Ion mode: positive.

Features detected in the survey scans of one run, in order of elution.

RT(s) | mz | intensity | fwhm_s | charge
636 | 805.064 | 1.1e4 | 2 | -
636 | 623.503 | 1.1e4 | 2 | 1
636 | 729.588 | 9.9e3 | 2 | -
636 | 385.278 | 9.9e3 | 2 | -
636 | 461.802 | 9.8e3 | 1 | -
636 | 738.530 | 9.4e3 | 2 | -
636 | 544.337 | 9.3e3 | 2 | -
636 | 476.749 | 9.3e3 | 2 | -
636 | 701.540 | 9.3e3 | 2 | -
636 | 860.612 | 9.2e3 | 2 | -
636 | 826.537 | 9.2e3 | 2 | -
636 | 846.502 | 9.0e3 | 2 | -
636 | 775.040 | 8.8e3 | 1 | -
636 | 336.219 | 8.6e3 | 1 | -
636 | 476.309 | 8.3e3 | 3 | -
636 | 843.527 | 8.2e3 | 2 | -
636 | 609.523 | 8.1e3 | 2 | -
636 | 723.047 | 7.6e3 | 1 | -
636 | 456.757 | 7.1e3 | 2 | -
636 | 762.030 | 7.1e3 | 1 | -
636 | 719.434 | 6.6e3 | 2 | -
636 | 785.075 | 6.5e3 | 2 | -
636 | 763.057 | 6.3e3 | 1 | -
636 | 369.740 | 6.1e3 | 2 | -
636 | 788.043 | 5.9e3 | 2 | -
636 | 199.950 | 5.8e3 | 2 | -
636 | 777.068 | 5.8e3 | 1 | -
636 | 223.990 | 5.8e3 | 3 | -
636 | 445.824 | 5.8e3 | 2 | -
636 | 772.044 | 5.7e3 | 2 | -
636 | 766.061 | 5.5e3 | 1 | -
636 | 484.286 | 5.4e3 | 2 | -
636 | 594.485 | 5.0e3 | 1 | -
636 | 264.268 | 4.9e3 | 2 | -
636 | 520.338 | 4.8e3 | 1 | -
636 | 363.273 | 4.6e3 | 1 | -
636 | 373.755 | 3.8e3 | 2 | -
637 | 100.956 | 2.1e4 | 4 | -
637 | 753.549 | 2.1e4 | 2 | -
637 | 392.814 | 1.8e4 | 8 | -
